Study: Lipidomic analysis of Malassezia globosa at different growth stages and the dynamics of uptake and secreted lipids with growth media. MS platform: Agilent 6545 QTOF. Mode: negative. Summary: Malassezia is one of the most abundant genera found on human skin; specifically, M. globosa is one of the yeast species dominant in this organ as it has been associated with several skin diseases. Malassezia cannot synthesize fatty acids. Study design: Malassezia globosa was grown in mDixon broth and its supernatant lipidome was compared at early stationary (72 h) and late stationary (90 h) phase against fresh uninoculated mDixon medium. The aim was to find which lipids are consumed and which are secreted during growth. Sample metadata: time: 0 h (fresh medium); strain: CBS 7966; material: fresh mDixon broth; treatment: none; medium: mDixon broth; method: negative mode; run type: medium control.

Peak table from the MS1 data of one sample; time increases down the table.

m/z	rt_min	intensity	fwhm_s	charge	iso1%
178.017	0.19	1.2e3	4	-	-
135.005	0.20	1.2e3	6	-	-
107.025	0.30	1.5e3	2	-	-
219.030	0.33	1.1e3	4	-	-
119.025	0.38	1.1e3	5	-	-
163.908	0.42	1.1e3	2	-	-
220.028	0.44	1.1e3	2	-	-
182.989	0.47	1.3e3	1	-	-
130.017	0.49	1.8e3	7	-	-
119.025	0.50	1.2e3	2	-	-
104.997	0.55	1.1e3	2	-	-
249.020	0.56	1.1e3	3	-	-
255.234	0.59	1.2e3	2	-	-
223.019	0.60	1.1e3	2	-	-
161.004	0.61	1.1e3	4	-	-
216.935	0.66	2.5e3	4	-	-
157.872	0.67	1.3e3	8	-	-
1177.645	0.67	1.2e3	4	1	71
316.949	0.67	1.1e3	3	-	-
1265.698	0.68	1.6e3	3	1	54
182.989	0.68	1.2e3	6	-	-
1353.750	0.68	1.2e3	3	-	-
694.896	0.68	1.7e3	3	-	-
1221.670	0.68	1.5e3	3	1	72
1309.722	0.68	1.3e3	3	-	-
1133.618	0.68	1.2e3	3	1	52
1266.695	0.68	1.1e3	3	1	60
1397.775	0.68	1.1e3	3	1	78
155.874	0.69	1.8e3	6	-	-
487.306	0.69	1.3e3	3	-	-
311.170	0.70	2.2e3	4	1	34
708.912	0.70	1.4e3	3	1	70
218.932	0.70	1.4e3	5	-	-
682.914	0.70	1.1e3	3	1	69
182.979	0.70	1.3e3	6	-	-
754.862	0.70	1.2e3	3	-	-
199.023	0.70	1.1e3	3	-	-
334.939	0.70	1.0e3	3	-	-
325.186	0.71	2.6e3	5	-	-
116.025	0.71	1.8e3	3	-	-
107.025	0.71	2.1e3	8	-	-
339.201	0.71	1.9e3	4	-	-
497.336	0.71	1.3e3	3	-	-
134.047	0.71	1.1e3	3	-	-
115.021	0.72	1.1e3	2	-	-
115.920	0.72	1.1e3	6	-	-
113.025	0.72	1.5e3	4	-	-
197.963	0.73	1.0e3	3	-	-
131.014	0.73	2.1e3	4	-	-
205.013	0.73	2.0e3	3	-	-
130.017	0.74	1.2e3	3	-	-
119.050	0.74	1.2e3	4	-	-
223.798	0.75	2.3e3	10	-	-
132.013	0.75	2.1e3	3	-	-
177.017	0.75	1.1e3	3	-	-
173.082	0.75	1.1e3	2	-	-
133.009	0.75	2.8e3	2	-	-
135.005	0.75	1.1e3	2	-	-
225.795	0.76	1.4e3	5	-	-
221.800	0.76	1.3e3	7	-	-
168.836	0.76	1.1e3	4	-	-
172.831	0.77	1.6e3	7	-	-
193.051	0.77	1.3e3	5	-	-
171.831	0.77	1.3e3	5	-	-
682.913	0.77	1.1e3	4	-	-
215.005	0.77	2.2e3	7	-	-
169.834	0.77	1.6e3	6	-	-
196.995	0.78	2.4e3	5	-	-
348.955	0.78	2.0e3	4	-	-
349.955	0.78	1.2e3	2	-	-
167.836	0.78	1.2e3	7	-	-
289.042	0.79	1.1e3	3	-	-
288.988	0.80	3.3e3	5	1	28
287.045	0.80	2.5e3	4	-	-
274.972	0.80	1.5e3	4	-	-
125.097	0.80	1.8e3	4	-	-
545.005	0.80	1.3e3	4	1	42
170.833	0.81	1.9e3	6	-	-
378.992	0.81	1.6e3	4	-	-
442.261	0.81	2.3e3	4	1	34
558.024	0.81	1.2e3	3	-	-
563.016	0.81	1.1e3	2	-	-
434.020	0.82	2.1e3	5	-	-
438.010	0.82	1.6e3	3	-	-
390.013	0.82	1.4e3	4	-	-
712.976	0.82	1.1e3	3	1	59
650.009	0.83	3.4e3	3	-	-
348.002	0.83	3.1e3	4	-	-
436.013	0.83	3.0e3	4	-	-
194.046	0.83	2.9e3	4	-	-
391.009	0.83	2.7e3	4	-	-
323.037	0.83	2.4e3	4	-	-
393.007	0.83	2.2e3	4	1	31
665.028	0.83	2.0e3	3	-	-
346.006	0.83	1.9e3	4	-	-
667.026	0.83	1.8e3	3	-	-
171.103	0.83	1.8e3	5	-	-
122.024	0.83	1.7e3	2	-	-
439.002	0.83	1.7e3	4	-	-
666.029	0.83	1.5e3	3	-	-
237.052	0.83	1.1e3	4	-	-
176.036	0.83	2.1e3	4	-	-
387.997	0.83	1.6e3	2	-	-
656.997	0.83	1.5e3	3	1	33
407.006	0.83	1.2e3	4	-	-
119.025	0.83	1.2e3	4	-	-
183.103	0.84	1.9e3	5	-	-
392.011	0.84	1.8e3	4	-	-
259.031	0.85	1.8e3	4	-	-
169.124	0.85	1.3e3	4	-	-
444.277	0.85	1.9e3	4	1	40
394.998	0.87	2.5e3	4	-	-
464.991	0.87	1.3e3	3	-	-
462.994	0.87	1.5e3	2	-	-
106.041	0.87	1.2e3	10	-	-
159.103	0.88	1.9e3	2	-	-
411.995	0.88	1.2e3	2	-	-
490.300	0.89	2.3e3	2	-	-
915.572	0.89	1.2e3	1	-	-
509.288	0.90	3.1e3	3	1	26
560.286	0.90	1.6e3	2	-	-
481.283	0.90	2.8e3	3	1	36
242.177	0.90	2.4e3	2	-	-
876.561	0.90	2.3e3	2	1	66
271.156	0.90	2.0e3	4	-	-
449.256	0.90	1.8e3	2	-	-
242.141	0.90	1.7e3	2	-	-
185.119	0.90	1.6e3	3	-	-
297.154	0.90	1.6e3	3	-	-
381.232	0.90	1.3e3	4	-	-
880.575	0.90	1.3e3	2	1	64
544.191	0.90	1.3e3	2	-	-
898.589	0.90	1.2e3	2	-	-
287.186	0.90	1.2e3	3	-	-
868.559	0.90	1.2e3	2	-	-
138.020	0.90	1.1e3	3	-	-
673.436	0.90	1.1e3	2	-	-
369.229	0.90	1.1e3	13	-	-
437.276	0.90	1.0e3	3	-	-
421.227	0.91	2.9e3	3	1	26
829.548	0.91	2.8e3	2	1	57
139.007	0.91	2.7e3	3	-	-
479.284	0.91	2.5e3	2	1	34
209.118	0.91	2.4e3	2	-	-
337.206	0.91	2.1e3	3	-	-
435.277	0.91	1.9e3	3	-	-
183.139	0.91	1.9e3	2	-	-
343.213	0.91	1.9e3	3	-	-
567.283	0.91	1.7e3	2	-	-
353.201	0.91	1.6e3	3	-	-
505.179	0.91	1.5e3	2	-	-
311.187	0.91	1.4e3	5	-	-
341.198	0.91	1.4e3	6	-	-
275.169	0.91	1.4e3	3	-	-
228.161	0.91	1.3e3	2	-	-
523.287	0.91	1.3e3	3	-	-
547.297	0.91	1.3e3	3	-	-
487.265	0.91	1.2e3	3	-	-
404.257	0.91	1.2e3	2	-	-
445.280	0.91	1.1e3	2	-	-
450.292	0.91	2.8e3	3	-	-
497.294	0.91	2.4e3	2	1	34
495.295	0.91	2.2e3	3	-	-
132.013	0.91	1.8e3	4	-	-
149.061	0.91	1.7e3	4	-	-
301.202	0.91	1.6e3	2	-	-
594.297	0.91	1.5e3	2	-	-
858.580	0.91	1.4e3	2	-	-
823.557	0.91	1.3e3	2	-	-
811.540	0.91	1.2e3	2	1	68
852.562	0.91	1.1e3	2	-	-
566.287	0.91	1.0e3	2	-	-
1261.804	0.91	1.0e3	2	1	95
468.979	0.92	2.4e3	3	1	39
840.567	0.92	2.2e3	2	-	-
595.293	0.92	2.0e3	2	-	-
853.524	0.92	2.0e3	2	1	64
239.129	0.92	1.7e3	2	-	-
373.260	0.92	1.3e3	3	-	-
1267.819	0.92	1.3e3	2	1	79
392.230	0.92	3.0e3	2	1	40
173.119	0.92	2.7e3	3	-	-
737.523	0.92	2.5e3	2	1	51
475.269	0.92	2.0e3	3	1	37
309.175	0.92	1.8e3	3	-	-
425.259	0.92	1.3e3	3	-	-
745.511	0.93	1.8e3	2	1	44
365.210	0.93	1.5e3	2	1	36
349.203	0.93	1.2e3	4	-	-
465.241	0.93	1.2e3	4	-	-
492.259	0.93	1.1e3	3	-	-
838.584	0.93	2.0e3	2	1	46
299.187	0.93	1.7e3	4	-	-
355.194	0.93	1.4e3	2	-	-
354.234	0.94	1.6e3	2	-	-
211.135	0.95	1.8e3	4	-	-
460.308	0.95	1.1e3	5	-	-
109.041	0.95	2.0e3	5	-	-
165.056	0.95	1.9e3	3	-	-
403.250	0.95	1.9e3	7	-	-
